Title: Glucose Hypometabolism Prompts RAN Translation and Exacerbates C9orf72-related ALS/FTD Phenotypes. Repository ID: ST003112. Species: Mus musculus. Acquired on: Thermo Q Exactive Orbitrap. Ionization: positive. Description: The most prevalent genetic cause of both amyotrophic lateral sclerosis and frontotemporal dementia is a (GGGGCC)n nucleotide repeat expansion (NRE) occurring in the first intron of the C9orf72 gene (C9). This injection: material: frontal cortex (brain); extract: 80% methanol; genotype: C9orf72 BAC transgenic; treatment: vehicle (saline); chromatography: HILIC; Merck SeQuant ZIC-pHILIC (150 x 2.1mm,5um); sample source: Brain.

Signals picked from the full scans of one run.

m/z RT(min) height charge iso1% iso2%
109.076 2.76 3.4e4 - - -
133.076 2.78 3.0e5 - - -
181.025 2.78 1.4e5 - - -
172.096 2.78 1.2e5 - - -
183.149 2.78 1.2e5 - - -
279.136 2.78 9.4e4 - - -
149.074 2.78 4.5e4 - - -
186.148 2.78 4.5e4 - - -
128.107 2.81 1.6e5 - - -
246.221 2.81 1.1e5 1 24 -
377.315 2.81 1.0e5 - - -
139.086 2.81 9.3e4 - - -
129.102 2.81 5.2e4 - - -
296.134 2.81 4.0e4 - - -
317.188 2.81 3.2e4 - - -
169.075 2.81 2.7e4 - - -
336.288 2.83 1.1e5 1 24 -
181.133 2.83 3.0e4 - - -
228.138 2.85 4.1e5 1 18 -
110.060 2.85 1.2e5 - - -
227.175 2.85 7.6e4 - - -
305.152 2.85 5.8e4 - - -
376.188 2.85 5.3e4 - - -
279.169 2.85 5.1e4 - - -
186.221 2.85 4.7e4 - - -
140.081 2.85 4.6e4 - - -
214.216 2.85 4.2e4 - - -
360.273 2.85 3.7e4 - - -
173.128 2.85 3.5e4 - - -
188.128 2.85 3.0e4 - - -
208.205 2.85 3.0e4 - - -
280.138 2.85 2.9e4 - - -
364.320 2.85 2.7e4 - - -
182.081 2.85 2.5e4 - - -
161.117 2.85 2.3e4 - - -
278.247 2.87 3.1e5 1 20 -
226.179 2.87 3.1e5 - - -
220.205 2.87 2.2e5 1 17 -
200.200 2.87 1.8e5 1 13 -
266.172 2.87 1.4e5 - - -
183.076 2.87 1.3e5 - - -
134.081 2.87 1.3e5 - - -
302.243 2.87 1.1e5 - - -
142.086 2.87 7.9e4 - - -
290.247 2.87 7.7e4 - - -
172.205 2.87 7.4e4 - - -
246.206 2.87 6.7e4 - - -
198.185 2.87 6.2e4 - - -
288.216 2.87 6.2e4 - - -
337.236 2.87 6.0e4 - - -
372.273 2.87 5.1e4 - - -
377.228 2.87 4.3e4 - - -
270.161 2.87 4.0e4 - - -
211.143 2.87 3.6e4 - - -
242.247 2.87 3.5e4 - - -
213.159 2.87 3.1e4 - - -
256.226 2.87 2.7e4 - - -
296.200 2.87 2.6e4 - - -
211.180 2.87 2.6e4 - - -
375.299 2.87 2.6e4 - - -
271.165 2.87 2.5e4 - - -
242.211 2.87 2.5e4 - - -
214.252 2.87 2.4e4 - - -
111.091 2.89 2.5e5 - - -
169.133 2.89 2.3e5 - - -
165.102 2.89 1.6e5 - - -
112.075 2.89 1.3e5 - - -
89.059 2.89 1.2e5 - - -
245.185 2.89 1.1e5 - - -
133.085 2.89 1.1e5 - - -
322.273 2.89 9.0e4 1 24 -
262.215 2.89 8.2e4 - - -
226.216 2.89 7.9e4 - - -
120.080 2.89 7.8e4 - - -
232.205 2.89 7.6e4 - - -
252.158 2.89 7.1e4 - - -
144.101 2.89 6.4e4 - - -
388.268 2.89 5.4e4 - - -
342.237 2.89 5.1e4 - - -
218.190 2.89 4.2e4 - - -
531.308 2.89 4.0e4 - - -
174.112 2.89 3.7e4 - - -
258.206 2.89 3.6e4 - - -
276.231 2.89 3.4e4 - - -
498.287 2.89 3.4e4 - - -
212.129 2.89 3.1e4 - - -
227.138 2.89 3.0e4 - - -
131.089 2.89 2.7e4 - - -
533.323 2.92 4.5e5 1 29 -
230.174 2.92 1.2e5 - - -
353.231 2.92 7.6e4 - - -
222.148 2.92 6.6e4 - - -
248.200 2.92 6.2e4 - - -
516.298 2.92 6.0e4 - - -
306.242 2.92 4.5e4 - - -
332.242 2.92 4.2e4 - - -
142.159 2.92 4.2e4 - - -
334.273 2.92 4.1e4 - - -
480.276 2.92 3.8e4 - - -
258.242 2.92 3.8e4 - - -
320.257 2.92 3.4e4 - - -
322.220 2.92 3.3e4 - - -
274.200 2.92 3.0e4 - - -
378.318 2.92 2.7e4 - - -
294.242 2.94 1.0e5 1 19 -
212.164 2.94 5.4e4 - - -
248.163 2.94 5.3e4 - - -
538.279 2.94 4.1e4 - - -
206.138 2.94 3.8e4 - - -
202.143 2.94 3.3e4 - - -
238.143 2.94 3.0e4 - - -
412.208 2.98 2.7e4 - - -
142.097 3.01 5.3e4 - - -
234.184 3.01 4.9e4 - - -
184.107 3.01 2.7e4 - - -
251.219 3.07 1.1e5 - - -
206.190 3.10 4.5e5 - - -
156.121 3.10 4.4e4 - - -
362.252 3.10 4.4e4 - - -
152.081 3.16 3.2e4 - - -
207.193 3.18 6.9e4 - - -
244.932 3.20 2.6e4 - - -
248.176 3.22 3.0e4 - - -
126.074 3.22 2.4e4 - - -
136.061 3.24 4.4e5 - - -
260.185 3.27 8.7e4 - - -
231.169 3.27 3.3e4 - - -
122.547 3.27 2.9e4 - - -
181.097 3.27 2.8e4 - - -
184.060 3.29 2.2e5 - - -
131.118 3.29 5.1e4 - - -
276.026 3.29 4.2e4 - - -
146.060 3.29 4.2e4 - - -
199.990 3.29 3.4e4 - - -
123.039 3.29 3.4e4 - - -
220.169 3.31 9.8e4 - - -
102.055 3.31 4.6e4 - - -
202.107 3.31 3.0e4 - - -
120.065 3.33 1.0e5 - - -
172.169 3.33 9.5e4 - - -
123.045 3.33 5.8e4 - - -
79.021 3.33 3.3e4 - - -
106.045 3.35 3.4e4 - - -
98.079 3.35 2.8e4 - - -
158.964 3.35 2.4e4 - - -
123.050 3.37 4.5e5 - - -
123.047 3.37 1.1e5 - - -
113.071 3.37 7.8e4 - - -
147.055 3.37 3.4e4 - - -
230.230 3.37 2.8e4 - - -
134.060 3.37 2.7e4 - - -
120.065 3.39 1.1e5 - - -
159.112 3.39 7.9e4 - - -
79.041 3.39 5.7e4 - - -
211.118 3.39 4.0e4 - - -
145.985 3.39 3.0e4 - - -
119.060 3.41 1.5e5 - - -
151.086 3.41 6.2e4 - - -
281.229 3.41 5.1e4 - - -
143.126 3.41 2.7e4 - - -
684.200 3.41 2.6e4 - - -
420.330 3.41 2.5e4 - - -
193.177 3.41 2.5e4 - - -
97.076 3.43 4.4e5 - - -
104.107 3.43 5.7e4 - - -
140.143 3.43 3.0e4 - - -
148.039 3.43 2.5e4 - - -
144.174 3.47 8.9e4 - - -
278.210 3.47 6.7e4 - - -
234.161 3.47 5.0e4 - - -
83.057 3.47 3.3e4 - - -
234.169 3.47 2.8e4 - - -
113.107 3.47 2.6e4 - - -
236.200 3.49 1.8e5 - - -
192.174 3.49 1.4e5 - - -
144.065 3.49 1.2e5 - - -
123.040 3.49 5.6e4 - - -
123.071 3.49 3.7e4 - - -
115.050 3.49 3.1e4 - - -
157.133 3.51 4.0e4 - - -
158.190 3.51 3.7e4 - - -
175.047 3.54 9.3e4 - - -
241.203 3.54 5.1e4 - - -
123.042 3.54 4.3e4 - - -
123.066 3.54 4.0e4 - - -
88.112 3.54 3.2e4 - - -
136.039 3.54 3.2e4 - - -
321.165 3.54 2.6e4 - - -
194.190 3.54 2.4e4 - - -
154.049 3.56 1.9e5 1 12 -
230.247 3.56 5.8e4 - - -
185.091 3.56 3.7e4 - - -
98.060 3.56 2.6e4 - - -
177.065 3.58 1.7e5 - - -
150.127 3.58 5.3e4 - - -
154.086 3.58 4.5e4 - - -
264.195 3.58 4.3e4 - - -
97.039 3.58 4.1e4 - - -
237.203 3.58 2.9e4 - - -
260.257 3.58 2.5e4 - - -
